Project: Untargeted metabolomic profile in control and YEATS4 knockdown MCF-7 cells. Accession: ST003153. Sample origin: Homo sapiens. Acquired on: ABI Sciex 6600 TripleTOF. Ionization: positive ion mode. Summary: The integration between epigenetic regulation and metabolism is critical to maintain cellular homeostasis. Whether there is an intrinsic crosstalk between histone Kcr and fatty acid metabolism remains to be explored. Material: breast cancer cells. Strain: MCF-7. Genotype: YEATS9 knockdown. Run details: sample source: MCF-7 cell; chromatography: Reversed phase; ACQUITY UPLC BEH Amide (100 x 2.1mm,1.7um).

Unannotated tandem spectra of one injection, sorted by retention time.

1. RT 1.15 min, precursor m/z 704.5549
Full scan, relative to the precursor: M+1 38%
[184.0813, 100], [704.5558, 59]

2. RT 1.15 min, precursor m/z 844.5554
[184.0794, 75], [703.5974, 3], [704.5483, 100]

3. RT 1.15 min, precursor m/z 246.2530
[43.0553, 50], [55.0229, 25], [57.0734, 50]
[58.9951, 50], [67.0541, 25], [70.0714, 25]
[73.0133, 50], [76.0218, 50], [81.0730, 100]
[83.0885, 50], [86.9918, 75], [88.0805, 50]
[93.0717, 25], [105.0047, 25], [106.0861, 50]
[115.0393, 25], [116.0409, 25], [118.0753, 25]
[134.0110, 25], [136.0704, 50], [140.8827, 25]
[142.1617, 75], [144.0783, 25], [188.8906, 50]
[200.1521, 50], [201.0956, 25], [221.8410, 25]
[222.1006, 25], [222.7860, 25], [222.8930, 25]
[223.1764, 25], [224.8191, 25], [225.0151, 25]
[225.2028, 25], [226.7619, 50], [227.1684, 50]

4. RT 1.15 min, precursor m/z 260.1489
[43.9507, 50], [69.0761, 50], [70.0667, 50]
[83.0860, 100], [86.0089, 50], [88.0779, 100]
[106.0904, 50], [112.0518, 50], [113.0388, 50]
[129.0948, 50], [142.1600, 50], [143.1218, 50]
[157.0519, 100], [172.1226, 43], [173.0772, 43]
[177.0060, 43], [180.1007, 50], [183.0759, 43]
[183.9497, 43], [184.9862, 43], [186.8680, 43]
[188.0880, 43], [190.9164, 43], [194.2004, 50]
[196.1186, 43], [197.1157, 43], [197.9176, 43]
[198.1787, 43], [200.1640, 43], [225.1353, 50]
[227.1070, 100], [230.1265, 50], [242.1503, 50]
[242.2574, 50], [246.2615, 50], [260.1475, 100]

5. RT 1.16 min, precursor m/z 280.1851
[57.0702, 14], [58.0758, 7], [59.0512, 4]
[101.0605, 7], [121.0333, 4], [149.0290, 100]
[150.0292, 84], [201.0538, 6], [202.0554, 21]

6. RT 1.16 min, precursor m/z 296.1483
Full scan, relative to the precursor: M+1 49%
[40.0002, 6], [45.0325, 6], [57.0405, 6]
[59.0534, 23], [69.0341, 12], [87.0469, 18]
[89.0672, 6], [97.0298, 6], [98.8867, 6]
[101.0633, 12], [105.1372, 6], [107.0712, 6]
[115.0755, 12], [133.0642, 6], [134.0159, 6]
[146.0860, 6], [149.0273, 39], [150.0791, 100]
[161.1770, 6], [179.0705, 5], [179.9159, 5]
[180.1705, 5], [181.0809, 5], [202.0554, 12]
[203.8794, 5], [205.1274, 5], [206.1088, 5]
[208.2206, 5], [209.1139, 5], [209.8563, 5]
[210.2514, 5], [211.0286, 5], [223.1470, 6]
[250.2272, 6], [280.1172, 6], [281.2285, 6]

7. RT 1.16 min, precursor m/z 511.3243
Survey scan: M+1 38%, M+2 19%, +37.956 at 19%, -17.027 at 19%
[69.0680, 14], [78.8912, 7], [107.0901, 7]
[111.1210, 7], [118.1058, 7], [118.9504, 14]
[119.8688, 7], [125.0284, 7], [133.0885, 7]
[135.1147, 7], [136.0638, 14], [141.1297, 7]
[145.8584, 7], [150.0774, 14], [152.9229, 7]
[183.9878, 7], [223.9623, 7], [235.1164, 7]
[241.0711, 7], [265.2704, 14], [289.7076, 7]
[311.8321, 7], [323.8556, 7], [329.0406, 7]
[330.7789, 7], [339.3037, 100], [354.2278, 14]
[366.7606, 7], [370.8657, 7], [376.2765, 14]
[383.6565, 7], [401.4931, 7], [412.7104, 7]
[475.2883, 7], [493.3153, 7], [506.3037, 7]

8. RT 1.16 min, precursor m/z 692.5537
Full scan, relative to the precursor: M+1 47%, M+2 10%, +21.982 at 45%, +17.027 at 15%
[184.0794, 100], [551.5134, 5], [692.5509, 46]

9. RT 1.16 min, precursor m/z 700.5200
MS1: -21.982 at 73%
[44.9496, 4], [73.0277, 4], [88.0818, 4]
[141.9456, 4], [145.8143, 4], [147.8561, 4]
[184.0794, 100], [216.9161, 4], [221.0839, 8]
[228.8470, 4], [243.7471, 4], [281.7567, 4]
[288.1882, 4], [288.7229, 4], [305.8626, 4]
[309.9835, 4], [311.2144, 4], [315.2039, 4]
[347.8610, 4], [356.4134, 4], [357.3001, 4]
[397.7650, 4], [398.2276, 4], [407.2980, 4]
[413.3073, 4], [427.3299, 4], [441.3325, 4]
[481.1583, 4], [495.4496, 4], [496.0441, 4]
[537.5042, 4], [559.4995, 4], [567.0743, 4]
[574.4338, 8], [692.5583, 36], [700.5291, 24]

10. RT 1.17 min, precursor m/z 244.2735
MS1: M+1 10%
[41.0027, 12], [43.0553, 29], [57.0723, 43]
[58.0671, 58], [72.0449, 29], [74.0266, 29]
[85.1054, 14], [116.1225, 14], [130.0690, 100]
[143.0695, 14], [144.0444, 14], [162.0881, 12]
[165.9849, 12], [167.8678, 12], [172.0967, 12]
[176.1020, 12], [176.9030, 12], [179.9629, 12]
[181.1261, 12], [184.9860, 12], [191.7735, 12]
[193.9203, 14], [195.8764, 12], [197.1313, 12]
[198.1369, 12], [199.0737, 12], [201.9913, 14]
[203.8531, 12], [204.8496, 12], [205.1937, 12]
[208.9917, 12], [211.1917, 12], [212.0708, 12]
[217.7965, 14], [232.8525, 14], [244.2716, 58]

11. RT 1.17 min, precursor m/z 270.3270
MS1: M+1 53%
[57.0691, 33], [60.0511, 33], [71.0902, 33]
[89.0671, 33], [95.0506, 33], [125.1069, 33]
[130.1395, 33], [156.1373, 33], [157.0923, 33]
[170.0343, 29], [171.8921, 29], [173.1362, 29]
[174.1269, 29], [175.0536, 29], [177.1442, 29]
[180.1156, 29], [181.0032, 29], [183.7780, 29]
[183.9629, 29], [185.0644, 29], [185.8069, 29]
[186.0119, 29], [186.8313, 29], [187.0350, 29]
[190.2061, 29], [193.0484, 29], [195.0158, 29]
[199.0817, 67], [200.1638, 29], [203.1314, 29]
[207.0479, 33], [208.1008, 67], [241.0949, 33]
[244.2650, 33], [263.2483, 33], [270.3251, 100]

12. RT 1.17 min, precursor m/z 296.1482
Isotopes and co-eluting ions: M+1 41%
[45.0230, 12], [59.0544, 12], [69.0340, 24]
[87.0442, 24], [96.0480, 12], [101.0590, 24]
[129.0452, 12], [145.1666, 12], [147.0641, 12]
[149.0255, 37], [150.0807, 100], [177.0731, 12]
[180.0855, 10], [180.9295, 10], [181.0807, 10]
[182.1053, 12], [183.9152, 10], [184.9535, 10]
[191.0249, 10], [192.8200, 10], [193.0426, 12]
[198.0400, 10], [200.8902, 10], [203.0312, 10]
[203.7769, 10], [205.0910, 10], [206.0401, 10]
[208.8475, 10], [209.1116, 10], [210.7937, 10]
[211.1672, 10], [212.2428, 10], [213.7524, 10]
[216.0619, 10], [216.9324, 10], [223.0943, 10]

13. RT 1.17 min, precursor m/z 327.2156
[48.9399, 3], [80.9768, 3], [95.0520, 3]
[98.9873, 100], [122.0713, 3], [123.0858, 6]
[124.0872, 3], [149.0838, 3], [150.0824, 9]
[154.0999, 3], [165.1206, 3], [167.1094, 3]
[210.2350, 3], [212.1077, 3], [228.0969, 3]
[251.0457, 3], [260.1246, 3], [267.1113, 3]
[293.1790, 3], [309.1647, 3], [310.1069, 3]

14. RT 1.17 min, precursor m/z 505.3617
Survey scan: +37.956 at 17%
[46.9750, 13], [70.0642, 13], [76.0646, 13]
[89.9393, 13], [108.0520, 13], [116.1043, 13]
[120.9141, 13], [124.8587, 13], [130.0898, 100]
[136.8895, 13], [204.0919, 13], [210.7692, 13]
[218.8721, 13], [221.9748, 13], [250.8476, 13]
[278.3251, 13], [281.0633, 13], [297.2477, 13]
[310.1193, 11], [310.2925, 11], [312.0552, 11]
[314.0145, 11], [319.0351, 11], [320.0249, 11]
[330.2344, 13], [376.2679, 25], [377.2063, 11]
[386.4110, 13], [388.9679, 13], [414.9342, 13]
[432.8555, 13], [450.6900, 13], [472.9957, 13]
[477.7113, 13], [486.3693, 13], [505.3550, 13]

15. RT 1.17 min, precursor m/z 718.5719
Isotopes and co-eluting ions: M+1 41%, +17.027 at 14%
[184.0792, 100], [718.5644, 78]

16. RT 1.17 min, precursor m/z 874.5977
[184.0792, 65], [718.5719, 100], [819.5933, 3]

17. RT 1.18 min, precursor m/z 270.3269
[45.0353, 6], [46.0673, 6], [55.0572, 6]
[57.0712, 19], [59.0479, 6], [67.0540, 6]
[71.0855, 9], [81.0717, 6], [83.0859, 6]
[89.0631, 6], [95.0917, 6], [107.0871, 6]
[125.1006, 6], [134.0629, 6], [135.0688, 6]
[136.0637, 6], [148.9431, 6], [159.9197, 6]
[169.9775, 3], [171.0547, 3], [174.9978, 3]
[178.0769, 3], [179.8611, 3], [180.1062, 6]
[182.0806, 3], [182.9369, 3], [190.0899, 6]
[199.0837, 6], [208.1028, 9], [218.0537, 6]
[224.1219, 6], [228.7660, 6], [250.0514, 6]
[252.9063, 6], [267.7135, 6], [270.3274, 100]

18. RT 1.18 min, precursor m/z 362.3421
[68.9663, 6], [73.8937, 6], [86.0962, 6]
[88.0765, 6], [105.0564, 6], [110.1084, 6]
[123.0577, 6], [131.0888, 6], [136.0620, 6]
[146.1181, 6], [154.0528, 6], [161.1180, 6]
[164.0424, 6], [181.1148, 3], [181.2188, 3]
[182.1072, 3], [182.9331, 3], [186.9485, 3]
[187.1042, 3], [187.9240, 3], [190.1286, 3]
[191.7793, 3], [226.7765, 6], [227.1767, 6]
[254.2199, 6], [256.2743, 26], [274.3094, 6]
[289.3247, 6], [290.1955, 10], [292.2941, 6]
[300.3036, 75], [301.1639, 6], [318.1898, 6]
[336.1860, 6], [347.9550, 6], [362.3381, 100]

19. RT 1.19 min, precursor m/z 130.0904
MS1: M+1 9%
[70.0678, 100]

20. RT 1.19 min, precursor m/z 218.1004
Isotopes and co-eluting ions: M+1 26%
[55.0572, 4], [58.9939, 4], [70.0666, 25]
[88.0778, 4], [118.0645, 9], [130.0674, 6]
[145.0820, 100], [147.0658, 4]

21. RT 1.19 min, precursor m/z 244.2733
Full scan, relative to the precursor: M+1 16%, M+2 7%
[43.0581, 11], [44.9929, 11], [57.0723, 22]
[58.0671, 43], [71.0807, 11], [72.0807, 22]
[74.0254, 11], [76.0793, 54], [91.0583, 11]
[114.1321, 11], [118.0691, 11], [122.1054, 11]
[124.0387, 11], [130.0722, 43], [135.0655, 11]
[145.0836, 54], [147.0573, 11], [151.0395, 11]
[160.0903, 11], [167.0385, 9], [167.8441, 9]
[171.1044, 22], [172.0911, 22], [173.0974, 9]
[175.7832, 9], [177.8013, 9], [182.7906, 9]
[182.9084, 9], [183.1232, 9], [199.0777, 11]
[201.0954, 11], [203.1053, 11], [226.2562, 11]
[227.0962, 11], [241.0185, 11], [244.2716, 100]

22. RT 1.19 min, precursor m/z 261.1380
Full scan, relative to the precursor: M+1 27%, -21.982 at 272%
[55.0207, 33], [72.0473, 67], [78.0371, 33]
[83.0795, 33], [88.0277, 33], [99.0628, 33]
[116.8506, 33], [130.0738, 67], [132.0527, 67]
[135.0786, 33], [142.1029, 33], [148.0509, 33]
[156.8986, 33], [173.0733, 33], [176.1561, 29]
[178.0581, 29], [179.8064, 29], [180.1194, 29]
[181.0940, 29], [181.9593, 29], [183.8600, 29]
[183.9781, 29], [184.1154, 29], [184.7949, 29]
[185.0433, 29], [185.1982, 29], [186.2228, 29]
[187.0580, 29], [189.0759, 29], [190.0685, 29]
[224.2776, 33], [227.1131, 67], [228.1245, 33]
[243.1329, 33], [244.2847, 33], [261.1365, 100]

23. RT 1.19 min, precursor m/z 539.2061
[80.0713, 25], [124.9513, 25], [147.0641, 25]
[148.0748, 25], [153.0062, 25], [155.1887, 25]
[169.9848, 25], [186.0963, 25], [211.8662, 25]
[222.0648, 25], [223.0817, 25], [224.0672, 25]
[256.0989, 25], [258.9721, 25], [261.0343, 50]
[274.1022, 25], [281.0727, 25], [282.0702, 50]
[283.0553, 50], [283.8764, 25], [284.0493, 75]
[298.0745, 25], [299.0580, 25], [328.9816, 25]
[329.9816, 25], [337.1194, 25], [341.2919, 25]
[343.0414, 25], [355.0824, 50], [380.8480, 25]
[392.4040, 25], [417.0381, 25], [418.0547, 100]
[476.0694, 25], [506.1356, 50], [532.2576, 25]

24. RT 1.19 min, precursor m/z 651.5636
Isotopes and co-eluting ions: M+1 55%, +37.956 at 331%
[81.0691, 18], [117.9652, 18], [119.0868, 18]
[125.0959, 18], [140.1496, 18], [147.1221, 18]
[167.1057, 18], [184.0754, 55], [243.9027, 18]
[284.0516, 18], [325.1768, 18], [339.9328, 18]
[367.3229, 18], [368.1772, 18], [400.8678, 18]
[410.7708, 16], [412.2305, 16], [413.0727, 16]
[415.0630, 16], [422.9279, 18], [448.3629, 18]
[472.4793, 16], [473.0049, 16], [473.1057, 16]
[476.7227, 16], [478.1384, 18], [479.3468, 16]
[480.9482, 16], [481.9596, 16], [484.4619, 16]
[506.9991, 18], [603.8937, 18], [618.4544, 18]
[624.8633, 36], [635.5673, 18], [651.5606, 100]

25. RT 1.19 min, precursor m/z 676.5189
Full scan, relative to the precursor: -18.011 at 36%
[52.0422, 9], [52.9494, 9], [70.0419, 9]
[85.8798, 9], [135.0573, 9], [173.8581, 9]
[184.0792, 100], [197.0011, 9], [234.0185, 9]
[268.2564, 9], [309.0683, 9], [311.1150, 9]
[316.2849, 9], [364.1810, 9], [451.4392, 9]
[480.8218, 7], [481.1639, 7], [484.0908, 7]
[485.5700, 7], [485.8797, 7], [486.2329, 7]
[487.0080, 7], [487.1258, 7], [489.7255, 7]
[490.6776, 7], [491.5528, 7], [492.5566, 7]
[493.9799, 7], [496.2659, 7], [496.5821, 9]
[496.8828, 7], [502.6826, 7], [512.5711, 7]
[533.2275, 9], [535.5016, 26], [651.5642, 17]

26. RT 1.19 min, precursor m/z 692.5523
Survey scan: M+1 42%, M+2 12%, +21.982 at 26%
[184.0830, 100], [549.5081, 4], [692.5502, 48]

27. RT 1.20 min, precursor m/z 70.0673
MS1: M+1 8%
[40.6328, 12], [41.0252, 12], [42.0341, 24]
[42.9189, 10], [43.0387, 10], [44.3813, 12]
[45.0343, 10], [46.5425, 12], [46.6673, 12]
[47.0415, 10], [47.9023, 10], [48.0463, 10]
[49.1584, 12], [50.0273, 10], [50.3758, 12]
[50.7115, 12], [51.4447, 12], [51.9014, 12]
[53.0016, 12], [54.0421, 12], [54.2903, 12]
[54.9832, 10], [56.3083, 12], [59.8868, 10]
[60.0184, 10], [60.5236, 10], [60.7950, 12]
[61.4025, 12], [63.8828, 10], [67.0529, 10]
[67.9616, 12], [70.0666, 100]

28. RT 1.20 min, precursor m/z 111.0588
[54.0338, 8], [55.0426, 5], [56.0492, 13]
[81.0464, 45], [82.0540, 100], [83.0603, 18]
[111.0587, 6]

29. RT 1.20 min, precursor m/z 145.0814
[43.0415, 7], [43.9209, 7], [57.0723, 14]
[62.9305, 100], [67.0425, 7], [68.0509, 14]
[71.0713, 7], [77.0372, 7], [81.0476, 14]
[82.0528, 27], [83.0628, 14], [91.0583, 34]
[92.0480, 7], [98.1153, 7], [103.0338, 7]
[103.9574, 20], [105.0838, 6], [105.8805, 6]
[106.0570, 6], [107.0493, 6], [109.0844, 6]
[109.9389, 6], [110.0686, 6], [111.0601, 6]
[112.1424, 7], [116.0665, 7], [117.0542, 7]
[118.0691, 55], [123.9432, 7], [125.8752, 7]
[128.0509, 14], [129.0548, 7], [130.0978, 7]
[131.9688, 14], [139.1315, 7], [145.0836, 27]

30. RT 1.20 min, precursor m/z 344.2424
[45.0343, 40], [52.9208, 3], [62.9327, 3]
[89.0618, 100], [98.9873, 15], [133.0883, 36]
[147.1153, 3], [174.9903, 5], [177.1180, 5]
[327.1031, 5]
